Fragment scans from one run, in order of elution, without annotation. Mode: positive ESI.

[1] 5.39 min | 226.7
213.4|0.55,208.9|1.00,207.9|0.80,206.9|0.16,190.8|0.61,182.7|0.39,181.9|0.39,148.7|0.17,142.9|0.19,140.4|0.17,124.9|0.45,113.7|0.33,110.7|0.20,94.6|0.28

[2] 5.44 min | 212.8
213.1|0.40,198.2|0.38,196.9|0.42,195.1|0.93,194.3|1.00,184.5|0.32,177.1|0.27,168.9|0.22,167.8|0.67,166.6|0.29,152.7|0.30,150.0|0.41,123.0|0.40,101.7|0.30

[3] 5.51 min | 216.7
216.8|0.19,202.4|0.04,198.8|1.00,188.8|0.11,184.4|0.03,180.4|0.09,179.0|0.10,170.9|0.19,159.9|0.08,158.8|0.13,146.9|0.17,137.9|0.05,128.9|0.06,127.4|0.14

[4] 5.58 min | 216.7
216.8|0.30,201.9|0.13,199.9|0.14,198.7|1.00,197.6|0.29,188.9|0.07,180.5|0.21,166.6|0.13,146.6|0.06,145.0|0.04,143.1|0.20,132.9|0.19,110.7|0.24,94.9|0.08

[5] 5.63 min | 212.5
194.6|1.00,180.5|0.92,170.6|0.08,166.8|0.33,149.5|0.21,148.6|0.11,137.1|0.04,110.4|0.43,108.9|0.33,70.7|0.12

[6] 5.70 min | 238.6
238.9|0.04,220.9|0.43,211.6|0.05,206.2|0.07,180.8|0.04,179.6|0.19,166.4|0.16,162.8|1.00,139.3|0.06

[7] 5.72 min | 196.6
196.9|0.30,182.2|0.11,181.3|0.65,180.2|0.06,178.7|0.36,177.5|0.06,168.9|0.11,164.7|0.16,163.6|1.00,155.2|0.05,150.7|0.10,141.0|0.06,138.8|0.05,69.7|0.10

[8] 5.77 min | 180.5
178.5|0.07,171.8|0.20,166.2|0.10,162.7|1.00,161.9|0.30,152.9|0.14,148.6|0.38,134.7|0.10,122.6|0.49,106.9|0.11,104.7|0.26

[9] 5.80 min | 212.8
213.1|0.27,202.5|0.17,198.5|0.70,194.7|1.00,182.9|0.21,177.5|0.20,176.4|0.20,168.9|0.16,167.9|0.26,162.3|0.30,154.5|0.22,148.9|0.40,99.9|0.17,84.5|0.20

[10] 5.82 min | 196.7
197.0|0.43,182.5|0.18,181.4|0.66,179.7|0.14,178.6|0.42,168.7|0.23,164.5|0.17,163.6|1.00,162.6|0.10,150.7|0.06,136.5|0.09,112.9|0.24,106.9|0.06,86.1|0.06

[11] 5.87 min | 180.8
180.8|0.50,166.4|0.88,165.0|0.05,163.8|0.11,163.0|0.66,152.9|0.27,148.7|1.00,147.4|0.06,138.6|0.04,124.6|0.06,122.7|0.26,120.9|0.10,106.4|0.05,104.9|0.39

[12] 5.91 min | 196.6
197.0|0.18,182.8|0.06,181.5|0.56,180.9|0.27,178.6|0.25,175.9|0.03,168.8|0.17,164.6|0.04,163.7|1.00,161.1|0.06,136.4|0.06,123.0|0.04,112.7|0.23,108.7|0.04

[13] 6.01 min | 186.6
186.8|0.44,172.6|0.31,171.5|0.85,169.7|0.05,168.7|1.00,167.5|0.09,157.8|0.15,154.4|0.33,143.8|0.11,140.4|0.07,106.8|0.10,100.7|0.10,95.0|0.08

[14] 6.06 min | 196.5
181.2|0.88,180.0|0.13,178.7|0.23,168.9|0.20,164.8|0.03,163.6|1.00,154.6|0.06,150.8|0.07,140.7|0.03,126.8|0.03,113.2|0.03,112.6|0.21,111.0|0.02,85.7|0.04

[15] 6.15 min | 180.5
166.5|0.06,164.0|0.19,162.6|1.00,152.0|0.09,150.7|0.08,148.7|0.57,136.3|0.12,130.8|0.04,122.9|0.33,119.6|0.15,106.2|0.07,95.7|0.06

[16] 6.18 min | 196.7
196.9|0.49,182.4|0.31,181.2|0.95,180.3|0.09,178.7|0.27,177.7|0.07,168.9|0.27,164.5|0.09,163.5|1.00,138.7|0.05,136.9|0.07,132.7|0.05,112.7|0.55,71.9|0.06

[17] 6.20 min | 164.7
164.9|0.15,150.4|1.00,149.3|0.36,146.4|0.10,135.5|0.10,134.4|0.07,133.5|0.38,132.7|0.36,131.6|0.27,121.0|0.14,107.9|0.26,105.9|0.17,104.7|0.20,79.0|0.18

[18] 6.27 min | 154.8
154.7|0.05,140.5|0.50,136.8|1.00,126.6|0.52,118.3|0.05,112.6|0.17,109.0|0.17,98.9|0.07,94.7|0.04,82.6|0.14,80.8|0.07,71.8|0.33

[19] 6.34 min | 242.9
243.0|1.00,224.4|0.31,215.1|0.09,210.4|0.03,206.0|0.08,198.6|0.10,196.8|0.06,186.5|0.27,182.7|0.04,165.9|0.17,164.8|0.07

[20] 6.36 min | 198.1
197.9|0.90,179.9|0.74,178.8|0.62,165.5|0.31,164.6|0.31,160.8|0.24,151.0|0.28,133.9|0.27,126.7|0.54,120.8|0.20,113.7|0.27,112.8|1.00,110.4|0.30,85.6|0.50

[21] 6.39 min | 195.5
195.6|0.34,181.5|0.42,180.5|1.00,179.5|0.35,176.7|0.87,168.2|0.23,167.0|0.15,163.6|0.31,162.6|0.88,162.0|0.29,151.2|0.17,106.6|0.18,98.7|0.26,88.9|0.16

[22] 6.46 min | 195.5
181.3|0.67,180.6|0.37,176.7|1.00,166.5|0.10,163.4|0.09,162.7|0.24,150.0|0.09,148.6|0.12,138.6|0.06,132.9|0.05,89.1|0.08,86.9|0.14,80.9|0.10,72.7|0.07

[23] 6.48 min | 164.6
164.6|0.83,162.6|0.16,150.5|0.96,149.6|1.00,146.7|0.27,136.7|0.26,133.7|0.58,132.6|0.15,131.8|0.24,120.7|0.32,117.9|0.37,107.7|0.37,106.6|0.20,76.6|0.14

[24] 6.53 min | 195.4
181.6|0.08,180.5|0.74,176.9|0.48,166.5|0.18,164.2|0.26,163.5|0.12,162.5|1.00,151.7|0.09,150.5|0.08,138.8|0.17,132.8|0.18,112.4|0.09,89.0|0.12,88.3|0.31

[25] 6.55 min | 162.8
163.0|0.76,148.6|0.15,145.4|0.07,144.8|0.28,134.7|0.15,131.8|0.07,130.7|0.14,118.6|0.07,117.0|0.05,106.6|1.00,104.9|0.89,100.5|0.18,88.5|0.09,82.9|0.15

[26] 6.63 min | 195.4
193.7|0.45,180.6|1.00,177.9|0.53,176.8|0.84,166.6|0.40,163.6|0.24,162.4|0.37,152.5|0.23,150.7|0.45,148.4|0.28,132.5|0.21,92.9|0.21,88.7|0.50,88.0|0.31

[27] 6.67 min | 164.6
150.4|0.54,149.5|1.00,136.6|0.11,133.6|0.22,132.7|0.58,131.7|0.12,128.9|0.05,122.8|0.09,119.6|0.23,105.7|0.10,104.6|0.07,102.5|0.06,88.8|0.07,58.4|0.08

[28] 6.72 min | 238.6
238.2|0.09,227.9|0.03,220.5|0.48,210.5|0.14,174.6|0.07,164.5|0.03,162.6|1.00,144.4|0.08,118.7|0.09

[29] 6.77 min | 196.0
195.9|0.02,181.4|0.66,180.6|0.04,178.8|0.12,177.3|0.08,176.3|0.03,168.8|0.05,166.8|0.03,163.6|1.00,122.7|0.03,121.9|0.03,88.7|0.05

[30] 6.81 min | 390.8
278.7|0.61,278.0|0.05,260.3|0.18,166.7|0.50,148.9|1.00,112.5|0.02

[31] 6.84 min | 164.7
164.8|0.51,150.5|0.88,149.6|0.83,146.4|0.56,134.5|0.11,133.5|0.40,132.6|1.00,131.6|0.73,121.8|0.10,120.6|0.12,117.6|0.12,104.5|0.08,102.8|0.09,94.8|0.31

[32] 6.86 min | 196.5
181.4|0.93,180.2|0.13,178.7|0.15,168.7|0.18,164.7|0.08,163.7|1.00,163.0|0.12,112.7|0.05,107.5|0.03

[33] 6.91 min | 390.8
278.6|0.80,260.3|0.18,166.7|0.51,148.9|1.00,112.5|0.03

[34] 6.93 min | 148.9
148.7|0.97,138.5|0.23,134.6|1.00,133.9|0.28,130.7|0.58,124.7|0.05,121.8|0.16,120.7|0.12,116.5|0.85,111.7|0.04,110.7|0.10,106.0|0.07,101.5|0.09,86.7|0.19

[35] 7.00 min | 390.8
278.7|0.81,277.9|0.03,260.5|0.14,259.4|0.05,166.7|0.44,148.9|1.00,112.5|0.04

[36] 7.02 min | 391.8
279.8|0.02,278.6|0.82,260.6|0.16,259.9|0.13,166.7|0.54,165.7|0.03,148.9|1.00,112.3|0.04

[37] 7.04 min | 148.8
148.9|1.00,138.8|0.05,134.5|0.90,133.5|0.10,130.6|0.15,124.3|0.03,120.9|0.10,116.6|0.61,104.9|0.11,101.3|0.09

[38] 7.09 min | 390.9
278.7|0.58,260.3|0.13,166.7|0.42,148.9|1.00,112.5|0.03

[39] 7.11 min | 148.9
148.9|0.47,138.7|0.07,134.5|0.24,133.8|0.09,131.9|0.02,130.8|0.16,122.2|0.09,120.8|0.09,116.5|1.00,106.5|0.13,84.8|0.09,83.6|0.05

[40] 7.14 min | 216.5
206.5|0.03,198.7|1.00,197.9|0.21,188.3|0.05,183.5|0.10,181.8|0.11,179.7|0.09,168.5|0.13,153.8|0.07,127.6|0.06,102.6|0.04

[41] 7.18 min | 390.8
278.6|0.68,260.4|0.19,259.5|0.03,166.7|0.51,166.0|0.02,148.9|1.00,112.6|0.02

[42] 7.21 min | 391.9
278.7|0.95,277.7|0.03,260.3|0.25,259.0|0.02,166.7|0.48,149.8|0.03,148.9|1.00,112.8|0.02,112.0|0.02

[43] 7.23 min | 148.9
149.0|0.76,134.5|1.00,130.6|0.03,129.7|0.21,120.2|0.08,116.6|0.93,116.0|0.03,106.8|0.03,104.9|0.06,84.8|0.03

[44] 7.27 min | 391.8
278.6|0.75,260.4|0.22,259.7|0.03,180.5|0.02,166.7|0.47,165.8|0.03,148.9|1.00,112.4|0.02

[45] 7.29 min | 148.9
148.9|1.00,138.5|0.12,134.3|0.37,132.8|0.04,130.7|0.02,129.9|0.03,120.7|0.05,116.5|0.76,106.8|0.02,104.8|0.07,92.8|0.07

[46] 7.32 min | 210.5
210.8|0.37,195.4|0.62,192.8|0.31,191.6|0.08,184.9|0.08,182.8|0.17,177.7|0.23,166.7|0.67,155.0|0.09,149.7|0.07,148.9|1.00,147.8|0.09,124.8|0.07,104.8|0.12

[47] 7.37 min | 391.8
278.6|0.89,260.5|0.19,259.8|0.09,166.7|0.56,148.9|1.00,112.6|0.03

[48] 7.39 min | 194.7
194.9|0.56,180.5|0.59,179.5|1.00,176.8|0.44,175.6|0.15,165.8|0.16,162.6|0.50,161.6|0.48,150.8|0.23,145.1|0.16,137.9|0.15,132.7|0.19,60.3|0.17,57.7|0.23

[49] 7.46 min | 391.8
278.7|0.82,260.4|0.17,180.6|0.03,166.7|0.49,165.6|0.03,148.9|1.00,112.4|0.03

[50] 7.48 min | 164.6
150.6|1.00,149.7|0.57,146.5|0.12,145.8|0.52,135.6|0.09,133.7|0.17,133.0|0.56,131.6|0.98,130.0|0.16,122.9|0.31,117.6|0.17,106.7|0.14,102.7|0.07,89.2|0.19

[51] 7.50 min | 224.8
224.8|0.13,206.8|0.31,205.6|0.07,196.8|0.08,180.8|1.00,178.6|0.06,177.7|0.22,165.7|0.09,163.7|0.09,163.0|0.06,160.7|0.05,152.2|0.06,140.7|0.15,128.6|0.05

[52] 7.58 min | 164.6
164.9|0.46,150.4|1.00,149.5|0.43,146.5|0.13,136.7|0.43,135.5|0.16,133.6|0.65,132.6|0.26,131.5|0.21,125.6|0.16,122.4|0.21,120.6|0.14,119.7|0.12,74.7|0.10

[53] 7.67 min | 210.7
210.9|0.48,195.5|0.10,192.6|0.70,182.7|0.26,178.9|0.09,166.9|0.49,164.7|0.04,154.6|0.05,150.7|0.14,149.6|0.07,148.8|1.00,147.0|0.15,126.7|0.05,122.6|0.15

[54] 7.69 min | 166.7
166.8|0.08,165.2|0.39,152.4|1.00,151.6|0.27,149.9|0.23,148.8|0.86,138.4|0.27,137.0|0.12,134.6|0.20,133.6|0.16,119.9|0.20,104.8|0.12,104.0|0.21,80.5|0.10

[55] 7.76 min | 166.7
166.7|0.15,152.5|0.67,150.9|0.15,148.9|1.00,140.2|0.09,139.0|0.10,134.7|0.35,124.8|0.15,122.6|0.17,119.7|0.42,107.0|0.11,104.6|0.24,83.5|0.09,74.7|0.07

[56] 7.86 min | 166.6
166.8|0.15,164.0|0.05,152.4|1.00,149.8|0.33,148.7|0.42,139.0|0.09,137.7|0.06,136.7|0.04,134.6|0.49,133.6|0.04,130.8|0.14,120.8|0.20,119.9|0.19,80.9|0.11

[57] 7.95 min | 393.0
377.9|0.02,280.7|0.07,279.7|0.80,278.7|0.39,261.3|0.23,260.3|0.18,180.8|0.03,167.7|0.23,166.6|0.38,151.0|0.07,149.9|0.36,148.9|1.00,113.6|0.03,112.5|0.08

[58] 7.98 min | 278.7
263.6|0.05,260.7|0.12,259.8|0.22,250.2|0.02,246.8|0.03,242.6|0.28,227.4|0.04,222.6|0.03,215.3|0.12,204.3|0.84,166.5|0.15,165.6|0.02,149.4|0.08,148.8|1.00

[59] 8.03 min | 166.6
166.6|0.34,152.4|0.95,151.6|0.27,149.3|0.08,148.7|1.00,138.9|0.12,134.6|0.32,124.8|0.22,120.8|0.11,119.8|0.53,104.8|0.49

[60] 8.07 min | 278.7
267.0|0.06,260.8|0.36,222.7|0.06,204.6|1.00,186.9|0.06,166.8|0.25,166.1|0.08,161.5|0.05,152.8|0.02,148.8|0.63

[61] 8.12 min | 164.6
164.8|0.49,150.5|0.92,149.6|1.00,148.1|0.06,146.1|0.06,136.2|0.09,133.1|0.41,132.1|0.43,123.0|0.09,119.6|0.13,118.6|0.06,117.1|0.08,105.7|0.16,102.8|0.17

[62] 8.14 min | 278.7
278.9|0.07,261.6|0.03,260.6|0.06,250.6|0.12,218.3|0.14,214.9|0.12,204.5|1.00,203.0|0.04,172.6|0.05,166.7|0.19,163.3|0.04,148.9|0.99,146.9|0.12

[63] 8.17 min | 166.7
167.0|0.29,152.5|1.00,149.9|0.11,148.5|0.43,145.4|0.04,138.9|0.36,134.1|0.21,122.2|0.04,120.9|0.03,120.2|0.12,107.6|0.11,104.8|0.52,92.3|0.07

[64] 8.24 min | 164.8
164.8|0.34,150.6|1.00,149.6|0.19,147.0|0.04,134.5|0.06,133.5|0.25,132.5|0.70,131.6|0.20,122.6|0.11,119.7|0.12,104.8|0.04,102.8|0.27,101.1|0.16,88.8|0.14

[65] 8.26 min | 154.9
146.3|0.13,140.6|0.47,137.7|0.08,136.6|0.11,126.6|1.00,124.6|0.34,122.6|0.09,112.9|0.05,108.6|0.34,94.7|0.11,58.6|0.08

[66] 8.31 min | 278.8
263.9|0.10,260.5|0.05,259.8|0.06,250.9|0.20,246.2|0.05,237.5|0.17,222.9|0.14,204.6|1.00,203.8|0.19,166.7|0.46,165.8|0.04,160.8|0.09,150.4|0.10,148.9|0.68

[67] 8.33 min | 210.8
210.8|0.29,192.8|0.27,182.9|0.16,178.5|0.06,174.9|0.11,167.0|0.46,166.3|0.11,163.0|0.05,152.9|0.12,150.6|0.11,148.8|1.00,140.8|0.15,122.6|0.08,105.1|0.09

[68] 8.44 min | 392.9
345.6|0.04,280.7|0.05,279.7|0.96,278.7|0.49,261.6|0.26,260.6|0.13,259.2|0.03,167.7|0.24,166.7|0.27,166.1|0.03,150.9|0.03,149.8|0.58,148.9|1.00,112.6|0.02

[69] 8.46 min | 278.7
261.0|0.12,257.6|0.07,245.7|0.06,243.9|0.09,236.6|0.04,232.0|0.07,222.8|0.16,204.5|1.00,203.0|0.05,196.7|0.06,166.7|0.28,148.9|0.60,136.8|0.06,134.7|0.22

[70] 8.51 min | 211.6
194.8|0.05,194.0|0.07,192.8|0.21,184.6|0.12,184.0|0.04,182.9|0.16,175.0|0.08,172.6|0.02,166.9|0.49,151.6|0.03,150.0|0.10,148.8|1.00,134.6|0.04,68.4|0.05

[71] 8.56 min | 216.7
216.8|0.22,198.6|1.00,197.4|0.38,195.6|0.16,185.7|0.19,172.7|0.25,171.4|0.10,170.6|0.19,148.1|0.24,129.0|0.09,110.2|0.16,102.0|0.11,99.3|0.14,82.6|0.26

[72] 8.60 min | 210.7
211.0|0.13,193.5|0.15,192.6|0.39,182.9|0.17,181.3|0.16,177.6|0.12,175.1|0.11,166.8|0.30,148.8|1.00,148.1|0.10,127.0|0.10,122.5|0.13,85.4|0.15,83.8|0.18

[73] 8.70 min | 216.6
216.5|0.14,204.0|0.04,202.5|0.35,198.6|1.00,180.0|0.03,173.1|0.04,171.2|0.02,168.1|0.09,152.4|0.07,144.0|0.26,128.9|0.13,127.9|0.10,110.8|0.09

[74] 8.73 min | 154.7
155.0|0.42,142.8|0.12,140.6|0.28,136.6|1.00,126.7|0.66,122.7|0.09,118.9|0.22,113.9|0.18,112.9|0.51,109.6|0.22,98.7|0.10,96.7|0.14,82.8|0.15,80.5|0.20

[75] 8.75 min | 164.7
164.8|0.65,154.7|0.07,150.6|0.84,149.6|0.19,146.9|0.06,145.3|0.08,133.5|0.12,132.7|1.00,130.6|0.05,120.8|0.07,119.6|0.10,104.7|0.08,102.9|0.17,89.8|0.11

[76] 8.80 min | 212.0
212.1|0.16,194.8|1.00,184.7|0.12,183.7|0.17,182.6|0.12,177.7|0.37,176.8|0.27,166.8|0.26,163.0|0.22,152.5|0.23,150.0|0.19,148.9|0.22,131.6|0.42,100.9|0.12

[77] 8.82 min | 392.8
374.1|0.03,280.7|0.04,279.7|0.54,278.7|0.41,261.4|0.15,260.6|0.16,259.7|0.03,168.7|0.07,167.7|0.24,166.7|0.31,149.8|0.32,148.9|1.00,112.5|0.03,111.3|0.03

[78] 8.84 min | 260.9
260.9|1.00,251.3|0.20,242.7|0.62,241.7|0.19,228.3|0.23,226.2|0.63,184.4|0.41,135.9|0.67,128.5|0.30

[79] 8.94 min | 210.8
195.4|0.09,192.8|0.39,192.1|0.06,183.0|0.21,180.9|0.07,166.8|0.44,165.9|0.10,154.7|0.07,148.9|1.00,140.7|0.06,138.7|0.05,137.0|0.10,113.9|0.07,80.8|0.07

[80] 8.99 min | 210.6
210.8|0.38,196.4|0.08,195.7|0.05,192.7|0.41,182.7|0.20,177.7|0.15,173.8|0.12,169.0|0.05,166.9|0.71,148.9|1.00,136.9|0.09,120.6|0.12,110.8|0.04,80.8|0.06

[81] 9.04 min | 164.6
164.9|0.32,150.5|0.55,149.5|1.00,147.8|0.14,146.9|0.24,138.6|0.09,136.7|0.16,134.6|0.21,133.5|0.20,132.6|0.20,131.6|0.09,117.9|0.08,106.8|0.08,81.1|0.13

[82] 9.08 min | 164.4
164.7|0.54,150.5|0.52,149.5|0.80,146.6|0.43,145.5|0.09,136.7|0.11,133.5|1.00,132.5|0.13,131.7|0.28,119.4|0.10,108.8|0.07,107.5|0.14,105.7|0.06,89.7|0.08

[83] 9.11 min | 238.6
238.9|0.06,238.2|0.15,223.4|0.09,220.8|0.11,217.6|0.06,212.3|0.09,209.7|0.05,206.6|0.07,203.4|0.07,201.8|0.05,193.7|0.05,162.8|1.00,111.1|0.07,95.1|0.08

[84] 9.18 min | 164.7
150.4|1.00,149.4|0.74,147.9|0.06,146.9|0.16,146.1|0.09,136.8|0.23,134.7|0.17,133.6|0.45,132.6|0.70,131.7|0.26,122.8|0.10,120.4|0.19,107.5|0.18,106.5|0.17

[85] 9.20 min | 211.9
203.7|0.09,194.7|0.40,193.8|0.04,190.3|0.04,184.5|0.17,182.8|0.55,179.6|0.18,176.7|0.10,166.9|0.84,165.9|0.05,148.7|1.00,142.0|0.07,95.1|0.07,80.6|0.05

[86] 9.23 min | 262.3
262.4|0.18,247.3|0.11,244.1|1.00,230.5|0.06,229.8|0.21,227.2|0.53,156.6|0.23

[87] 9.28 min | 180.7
180.8|0.09,166.3|0.13,165.5|0.25,162.7|1.00,152.8|0.28,148.6|0.74,138.2|0.33,135.3|0.12,124.5|0.09,122.9|0.19,120.7|0.19,120.0|0.10,104.7|0.23,93.7|0.08

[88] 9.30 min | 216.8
216.7|0.28,201.7|0.08,199.9|0.09,198.7|1.00,198.0|0.07,188.7|0.09,184.6|0.13,183.8|0.08,181.7|0.10,174.6|0.11,171.8|0.09,142.7|0.08,100.2|0.11,68.8|0.07

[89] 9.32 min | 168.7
153.6|0.07,151.3|0.05,150.7|1.00,140.9|0.03,136.7|0.12,132.6|0.03,126.9|0.05,110.5|0.03,108.7|0.15,106.9|0.03,97.9|0.02,94.8|0.06,80.7|0.07,58.0|0.07

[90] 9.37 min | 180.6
180.9|0.14,166.4|0.35,162.6|0.93,152.9|0.22,152.0|0.04,148.6|1.00,145.3|0.06,138.7|0.09,137.5|0.48,134.7|0.40,122.8|0.29,120.8|0.14,110.7|0.07,94.6|0.05

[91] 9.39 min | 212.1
211.9|0.30,194.8|1.00,184.6|0.04,182.9|0.43,176.4|0.09,175.5|0.22,174.9|0.06,167.8|0.44,166.6|0.06,165.6|0.06,161.0|0.06,149.8|0.08,136.4|0.15,125.6|0.08

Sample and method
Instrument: LCQ Advantage
Run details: run type: medium control; treatment: taurolithocholic acid (TLCA)
Study: Biofilm inhibitor taurolithocholic acid alters colony morphology, specialized metabolism, and virulence of Pseudomonas aeruginosa
